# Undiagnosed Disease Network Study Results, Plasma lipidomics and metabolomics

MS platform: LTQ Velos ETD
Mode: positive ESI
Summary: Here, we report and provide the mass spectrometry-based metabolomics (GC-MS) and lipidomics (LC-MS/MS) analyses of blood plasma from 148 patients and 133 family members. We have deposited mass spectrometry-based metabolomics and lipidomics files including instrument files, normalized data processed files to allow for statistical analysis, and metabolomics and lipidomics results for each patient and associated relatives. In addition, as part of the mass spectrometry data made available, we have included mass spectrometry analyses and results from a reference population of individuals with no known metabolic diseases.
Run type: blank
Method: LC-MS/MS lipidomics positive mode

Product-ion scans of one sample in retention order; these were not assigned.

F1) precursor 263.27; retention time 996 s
132.0893	100
245.1610	19

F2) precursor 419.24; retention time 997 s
71.0729	6
113.0604	7
123.1334	6
127.1073	59
149.0511	11
261.2188	7
275.1394	57
289.1480	7
293.1675	27
305.3005	7
357.2706	7
359.1638	20
361.2932	11
363.2254	18
373.3291	13
377.3124	7
383.3076	12
384.3658	9
400.3715	10
401.3460	100
402.3240	33
410.6727	6

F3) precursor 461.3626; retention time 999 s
83.0590	6
85.1117	32
97.1129	3
141.0999	74
149.0807	6
155.1457	63
289.0714	100
303.2065	72
307.1970	31
321.2268	22
329.2157	4
401.3594	5
403.1859	4
443.4485	20
444.3744	10

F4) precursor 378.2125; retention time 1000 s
97.1157	42
99.0391	60
113.0581	54
115.1435	39
123.1639	27
125.0566	13
129.1277	14
141.1232	40
142.1139	13
155.1722	20
157.1431	50
191.2437	14
195.1596	10
225.0079	12
248.1546	42
290.3494	13
318.2644	16
332.2986	18
342.1821	16
343.2604	28
360.3290	100
361.2077	69

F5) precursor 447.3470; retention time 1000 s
85.1012	28
86.1150	6
99.0834	24
141.1177	82
142.1441	45
148.9967	9
150.0558	5
169.1075	5
289.1898	63
290.1598	100
307.1790	16
308.1838	26
318.1601	9
403.2661	4
413.3015	9
430.5211	14
431.2378	16
432.1847	6

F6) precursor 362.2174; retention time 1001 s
97.0747	13
99.1118	19
101.1384	8
113.1476	19
115.1365	10
123.0901	9
137.1622	4
140.9981	7
157.1129	11
215.1377	7
232.2231	10
243.2329	4
271.2031	5
287.2513	4
302.1424	12
311.1888	5
317.1778	4
320.2095	4
327.1516	9
343.1940	6
344.2129	46
345.1428	100

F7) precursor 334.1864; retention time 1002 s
97.1300	37
99.0873	23
101.0416	33
109.1241	20
113.0109	25
123.1119	9
141.0809	7
149.1467	20
157.1017	17
167.2180	14
169.1745	16
171.1945	35
203.9771	12
215.2514	24
274.1711	21
276.2108	12
289.1820	8
298.1285	16
299.2547	14
306.2116	10
316.1883	81
317.2441	100

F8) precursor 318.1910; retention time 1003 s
95.0773	7
97.0752	10
99.0381	18
101.0041	6
109.0669	6
111.1056	4
113.1354	7
123.1120	5
125.0897	3
127.0837	5
141.1668	4
155.1386	4
157.0792	30
165.1866	4
169.1330	9
203.0853	4
243.0938	7
255.1815	4
283.1688	8
300.2062	13
301.1301	100

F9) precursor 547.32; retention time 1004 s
277.1419	6
305.1821	7
341.2479	6
347.1890	5
359.2053	6
415.1534	6
417.3704	27
427.3197	4
429.3229	4
459.3611	18
473.3010	6
485.3736	7
487.2482	17
489.3811	15
501.4669	8
503.4092	13
511.5210	12
512.3502	7
528.6904	19
529.4910	100
530.3527	52
538.5304	12

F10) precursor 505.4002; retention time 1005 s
271.2108	6
277.1868	6
305.1452	5
331.1900	6
345.2541	6
347.2878	5
373.2226	6
375.2901	10
391.2833	7
405.3260	11
417.2324	15
443.3792	13
445.3066	23
447.3451	12
459.3166	15
461.0142	9
469.2866	20
470.2637	13
486.4319	6
487.4120	100
488.3994	38
496.7991	14

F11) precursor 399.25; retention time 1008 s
199.0911	15
299.1806	100
381.2425	8

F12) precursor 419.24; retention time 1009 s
113.1273	7
148.9893	13
235.1771	5
261.2115	5
275.1031	65
279.1750	7
289.2323	8
293.2546	23
303.2223	7
317.3459	5
319.2107	8
331.3672	7
345.2476	5
359.3624	10
361.2257	19
363.2132	11
373.2801	9
375.3985	8
383.3420	12
384.2262	9
401.3316	100
402.2748	25

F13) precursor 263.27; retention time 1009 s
132.1384	100
245.1540	5

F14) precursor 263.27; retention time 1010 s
132.0909	100
245.1610	17

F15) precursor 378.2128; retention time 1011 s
95.1275	14
99.1196	67
101.0740	27
109.0778	9
111.1223	35
113.0927	35
115.0154	43
123.1380	15
124.0700	10
137.0831	19
141.1686	24
142.1017	11
157.1022	41
248.2088	24
320.2868	14
327.2184	11
331.2713	11
342.2833	10
343.1292	25
359.2945	12
360.2613	79
361.1950	100

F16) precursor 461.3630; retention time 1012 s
83.1033	7
85.0787	36
99.1386	40
113.1429	8
141.0860	65
149.0489	8
155.1103	70
255.1565	3
289.0842	100
302.1081	4
303.1239	92
307.1833	27
321.2289	22
401.3247	3
403.2644	4
405.2432	3
443.2541	25
444.2715	12

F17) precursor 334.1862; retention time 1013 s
97.0443	31
101.1263	15
109.1286	12
111.0749	12
113.1104	18
115.1492	22
123.1528	11
131.0827	7
141.0495	8
149.1512	14
157.1545	15
167.1677	12
169.1478	16
171.1718	34
204.0940	8
215.2434	17
270.9506	8
274.1480	9
298.3080	10
299.1508	9
316.2531	84
317.2164	100

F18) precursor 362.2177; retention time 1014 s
99.1084	20
101.1258	7
111.1181	7
113.0381	12
115.1463	6
123.1428	12
132.1158	6
141.1743	8
157.1219	12
232.2340	6
243.1684	7
285.1433	4
295.2343	4
299.1712	9
302.2525	7
304.1774	4
320.3675	4
326.3674	4
327.2114	10
344.2057	43
345.1188	100
345.8654	4

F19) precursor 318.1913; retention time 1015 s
97.0612	13
99.0956	20
109.0876	7
111.0401	4
113.0580	10
115.0891	6
125.1642	6
127.0649	5
141.1761	4
143.1304	3
155.1749	3
157.0715	35
165.1220	4
169.1373	9
183.1094	4
241.2202	3
243.1042	10
283.1685	8
300.2796	14
301.1642	100

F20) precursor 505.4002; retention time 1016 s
235.0868	9
300.1862	7
333.2548	6
375.2909	10
385.3221	7
391.2884	8
403.3942	6
405.2831	9
417.2819	17
431.3146	8
443.4438	10
445.3078	30
447.3029	13
459.3729	12
461.3916	11
469.3232	8
470.3557	12
486.7862	8
487.3987	100
488.2923	46
496.7333	21
499.5976	6

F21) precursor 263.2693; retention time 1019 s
132.1384	100
245.1538	4

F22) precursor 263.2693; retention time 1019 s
132.1349	100
245.1815	18

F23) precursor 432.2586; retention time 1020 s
85.0542	31
99.0520	18
127.0677	49
141.1346	57
148.9438	24
275.1505	58
289.0847	83
293.2109	19
303.0447	11
307.1680	21
319.1058	13
320.9023	11
333.1215	7
345.0573	9
355.4371	10
359.3170	7
373.2522	14
375.1750	14
389.3056	11
397.2426	11
415.2697	100
416.2457	83

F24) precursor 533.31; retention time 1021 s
123.1030	9
273.3331	8
329.2782	9
343.2111	13
345.2496	9
346.2817	8
347.2743	11
403.3169	23
445.2909	20
457.3083	13
459.3529	8
473.3142	26
474.6530	12
475.3793	23
487.4508	11
489.4208	10
497.4315	10
498.4329	11
514.6754	17
515.4272	100
516.3564	40
524.7722	66

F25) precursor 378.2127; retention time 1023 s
97.1066	41
99.0376	49
101.1028	21
109.0902	8
113.0884	24
115.1155	42
123.0856	38
137.0979	11
141.0225	26
155.1186	11
157.0265	31
159.1698	17
195.1807	7
231.1335	10
248.1425	38
318.2003	15
332.2974	9
342.2235	15
343.2459	17
350.0175	13
360.2838	100
361.2581	71

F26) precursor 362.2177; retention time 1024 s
95.1236	5
97.1348	15
99.0886	16
101.1110	8
111.1418	4
113.0816	16
115.1572	12
123.0824	14
132.1015	4
141.1557	10
157.1195	12
171.0989	5
181.1944	5
232.1864	10
259.0705	5
285.1843	7
302.1606	9
316.1875	5
326.3544	6
327.2386	14
344.2601	30
345.1760	100

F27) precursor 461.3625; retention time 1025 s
85.1012	34
99.0754	35
141.0957	71
149.0783	9
155.1223	57
255.1701	4
289.0691	100
302.3196	8
303.1613	84
307.2299	27
321.2456	27
373.1821	4
401.3044	6
403.2098	5
425.2860	3
426.3282	4
443.3710	26
444.3837	12
452.8027	3
461.3616	58

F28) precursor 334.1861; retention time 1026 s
97.0831	25
99.0909	20
101.0741	21
109.0217	17
111.0950	18
113.0155	19
115.1261	16
121.0095	7
123.1043	11
141.1437	14
149.1577	16
155.1740	7
157.0659	15
169.0202	17
171.1073	28
215.1503	19
236.2306	8
274.2131	16
299.2533	19
306.2645	7
316.1757	78
317.2038	100

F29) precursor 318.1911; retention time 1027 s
95.1146	5
97.0854	12
99.0217	19
101.1301	7
109.1339	5
113.0275	8
115.1102	8
123.0706	5
124.9802	4
127.1344	4
141.0248	4
155.1335	3
157.0723	35
169.0834	9
183.1748	4
243.0398	6
283.2482	8
300.1630	12
301.1351	100

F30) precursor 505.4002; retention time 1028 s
247.1344	4
261.0980	4
293.2397	4
300.1433	6
319.2097	4
333.2590	4
347.2138	6
375.3501	7
391.2108	5
405.2779	8
417.3022	16
429.4721	5
444.5035	5
445.3903	20
447.2808	20
459.4109	7
461.3927	11
469.3241	8
470.3098	6
487.3912	100
488.2886	23
496.8474	10

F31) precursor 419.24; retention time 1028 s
85.0756	11
123.0421	6
127.0314	43
149.0091	14
177.1565	5
195.1588	6
261.2797	6
275.1422	75
289.1589	7
293.1808	23
319.2390	6
331.2132	14
345.1354	8
359.1523	19
361.2650	13
363.2748	14
375.3259	7
383.3068	12
384.2864	6
391.3861	7
401.2379	100
402.3044	16

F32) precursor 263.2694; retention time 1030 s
132.1384	100
245.1540	4

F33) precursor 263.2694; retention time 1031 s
132.1134	100
245.1951	20

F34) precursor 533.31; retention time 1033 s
343.2746	11
345.1589	8
347.2414	10
375.2090	6
403.2822	26
413.1996	8
433.3966	6
445.2178	16
457.3452	9
459.3625	11
473.3097	32
474.3934	8
475.4081	18
487.2365	6
489.3979	13
497.3730	11
498.3262	12
514.6531	15
515.4111	100
516.3508	40
521.9388	6
524.8418	58

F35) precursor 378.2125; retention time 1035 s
99.0127	51
101.0505	27
111.1454	21
113.0648	38
114.9923	39
123.1032	25
137.0089	9
141.1336	19
153.0346	9
155.1223	12
157.0185	33
183.0797	10
231.0621	10
248.1424	28
271.0945	8
311.2494	9
315.1843	11
318.2021	27
343.2171	21
360.2999	100
361.2413	73
369.8153	14

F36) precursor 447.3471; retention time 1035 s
85.1127	33
86.0924	8
99.1119	29
109.1013	4
141.1057	100
142.1044	46
149.0541	7
150.1140	3
157.1083	5
169.0432	6
288.2605	6
289.1727	62
290.1406	99
307.2527	17
308.1652	26
318.0907	8
371.1945	7
388.3260	3
413.2420	11
429.7187	4
430.5118	17
431.2631	29

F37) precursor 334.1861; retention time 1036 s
99.1231	21
111.0790	14
113.0445	30
123.1157	13
137.1623	6
141.0692	7
149.0742	27
155.0984	10
157.1917	18
169.1302	19
171.2170	27
215.1929	18
246.1738	14
249.2592	6
257.0794	7
271.1741	8
288.2397	10
292.3287	10
299.2918	13
306.3287	7
316.2446	100
317.1673	90

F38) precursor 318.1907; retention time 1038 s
95.1264	6
97.0742	14
99.0382	18
101.0873	9
113.1125	9
115.1312	7
123.0952	4
127.0198	4
137.0764	5
141.1361	4
143.1168	4
155.0993	4
157.0543	37
165.1644	3
169.0926	10
203.0523	3
243.0969	8
255.1366	3
273.1439	3
283.1244	12
301.1636	100

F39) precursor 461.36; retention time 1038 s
123.0812	3
149.0236	100
165.1279	3
296.6870	3
329.1590	4
461.3665	14

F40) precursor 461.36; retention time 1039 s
85.1090	28
99.0772	34
113.1272	6
141.0959	76
149.0032	9
155.1297	59
269.0549	3
289.0690	100
301.0996	3
303.1111	77
307.2241	29
321.2612	21
329.1696	4
401.2530	9
403.3055	8
415.3509	3
417.3123	4
425.3577	8
426.3524	3
443.3087	40
444.2735	17
461.3629	92

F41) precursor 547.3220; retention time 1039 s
288.9704	8
359.2906	6
361.2349	13
379.1971	12
417.2239	27
427.2975	7
443.3233	9
447.3498	7
459.3680	17
471.3559	7
473.3719	8
485.4194	11
487.3828	18
489.3912	19
503.3390	13
511.3594	7
512.3371	11
515.3586	7
528.6484	21
529.4988	100
530.3784	66
538.6083	9

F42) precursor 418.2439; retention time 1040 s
85.1042	19
123.1613	7
127.1635	58
149.1078	16
261.2085	8
275.0607	79
279.1861	7
289.2340	7
293.1459	30
299.3219	6
305.2046	7
319.2395	10
331.3326	10
357.2420	9
359.2959	17
361.2382	11
363.2515	26
373.2292	11
383.4186	10
401.3228	100
402.2214	32
410.7329	11

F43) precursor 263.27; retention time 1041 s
132.1384	100
245.1538	4

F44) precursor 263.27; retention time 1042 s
132.1225	100
146.1800	3
245.1536	17

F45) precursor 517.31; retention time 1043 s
253.0916	13
255.1618	13
269.1564	10
313.0807	11
325.2548	11
327.2543	28
328.3410	11
329.1602	19
331.2794	22
385.3406	14
387.3338	27
397.2498	10
429.3474	16
443.2780	19
457.3299	26
459.2373	29
471.3521	9
473.3665	16
482.3440	13
499.3569	100
500.4013	39
508.9385	10

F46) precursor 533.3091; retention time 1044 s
123.1389	6
255.2082	9
273.3020	8
291.2784	6
311.1519	7
329.2592	8
345.2694	8
346.3051	7
347.2289	13
403.1440	19
445.2575	16
457.3962	10
473.2572	31
475.2488	32
489.4726	13
497.3169	16
498.3745	14
514.7149	18
515.4679	100
516.3241	52
521.8669	6
524.8950	61

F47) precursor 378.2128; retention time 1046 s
99.0778	39
101.0911	17
111.0935	17
115.1017	36
123.1024	18
127.0350	12
137.1350	11
141.1518	20
142.1108	8
155.0167	9
157.0066	24
159.2036	8
231.1637	13
248.1144	34
290.1936	9
295.2237	9
318.2458	15
319.0656	9
327.3031	8
342.3829	13
360.2438	100
361.2419	50

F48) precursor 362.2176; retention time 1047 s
99.0888	22
113.1430	12
115.1566	9
123.0639	9
139.1333	5
157.1587	16
181.1882	10
215.1959	5
231.2535	5
232.2897	8
243.2769	5
285.1263	5
287.1525	5
295.1307	5
299.3171	6
302.3105	6
304.3016	4
316.2858	5
317.3640	4
327.0341	10
344.2970	30
345.1767	100

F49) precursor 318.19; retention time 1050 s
95.0820	5
99.0287	21
101.1105	6
109.1359	5
111.0476	4
113.0677	7
115.1523	8
123.0844	5
125.1264	4
127.1480	4
141.0500	4
143.1282	3
155.1431	4
157.0432	34
169.0962	9
183.1092	5
203.1023	4
243.1520	9
255.2197	4
283.1192	11
301.1813	100

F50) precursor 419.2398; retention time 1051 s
127.0549	44
141.1669	5
149.0286	11
195.1942	5
261.1647	5
275.0705	67
279.1685	5
289.0535	6
293.2337	22
307.1588	5
331.2516	9
345.0415	5
347.2907	5
359.2461	13
361.2337	9
363.2974	22
373.3548	11
375.2002	6
383.3810	11
384.1981	10
401.3000	100
402.2183	25

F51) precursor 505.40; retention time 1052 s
263.1659	5
375.2408	8
387.4077	5
391.3044	5
403.3558	7
405.2863	8
417.1346	10
431.2575	4
433.4244	4
443.4113	13
444.7827	5
445.4514	12
447.2278	20
459.4273	11
461.3306	11
463.3884	5
468.7928	4
469.4579	10
470.3144	8
487.3329	100
488.3777	31
496.7929	12

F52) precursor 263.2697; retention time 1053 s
132.1384	100
245.1537	4

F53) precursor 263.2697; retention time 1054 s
132.1047	100
245.1612	18

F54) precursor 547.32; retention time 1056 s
289.0638	12
357.1620	7
361.2326	7
379.3211	6
417.2269	24
433.3103	7
447.1879	9
459.3832	12
470.1541	6
471.2280	6
473.2456	11
487.2835	28
489.3139	17
501.3246	9
503.4253	7
511.4417	12
512.3401	10
528.7449	20
529.4995	100
530.3817	55
538.2144	7
539.1006	7

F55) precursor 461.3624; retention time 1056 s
99.1176	35
113.0667	7
141.1046	70
149.0459	7
155.1116	58
255.2122	7
289.1006	100
303.1213	76
307.1863	36
321.1869	25
329.2210	6
363.2268	4
373.4266	9
387.2532	5
401.2156	10
403.2876	6
405.3289	6
425.3689	6
426.3032	7
443.2776	56
444.3463	25
452.9958	5

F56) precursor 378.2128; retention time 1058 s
99.1262	51
101.1349	23
109.1375	16
111.1432	17
113.0772	33
123.1199	27
131.1299	7
137.1531	9
141.1512	24
157.1106	40
171.0361	9
248.2133	23
287.0873	9
290.1882	14
318.1774	15
320.1669	8
321.2693	7
334.1566	7
343.2912	12
359.3467	12
360.2260	100
361.1296	92

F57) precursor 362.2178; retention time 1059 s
95.1177	6
97.0970	11
99.0588	18
101.0538	9
111.0921	10
113.1055	13
123.0849	15
141.1507	14
157.1242	17
215.0294	4
232.2417	4
260.3227	4
285.2232	6
304.2411	5
311.2021	5
317.2491	4
318.2380	9
326.2799	8
327.2676	15
344.3407	29
345.2279	100
347.1840	4

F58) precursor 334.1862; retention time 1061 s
97.1335	28
115.1183	15
123.1049	14
139.1608	8
149.1264	12
153.1708	8
155.1096	8
157.1145	15
167.1060	18
169.1723	17
171.1821	22
203.2421	7
204.1975	8
215.2320	20
236.1702	9
271.1336	12
274.2118	13
276.2491	10
292.3074	8
299.2490	18
316.2688	86
317.1768	100

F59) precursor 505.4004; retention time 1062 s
251.2795	5
269.0075	5
300.3123	5
319.2726	7
375.0999	11
387.2569	5
417.2419	16
428.1046	5
433.2653	5
443.4110	10
445.2768	32
447.3152	20
459.3260	5
461.1774	8
469.3326	8
470.2701	17
477.4454	5
486.4327	6
487.3830	100
488.3647	40
496.8134	24
497.4780	8

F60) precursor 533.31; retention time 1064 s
123.1397	8
253.1882	9
343.2155	12
345.1160	14
347.1514	7
361.0144	8
401.2621	8
403.2371	30
433.3290	9
445.3498	21
456.4002	7
459.3636	9
471.4798	8
473.2604	34
475.2690	32
487.2368	7
489.4271	11
497.3464	16
498.4040	15
515.3312	100
516.3155	60
524.9139	91
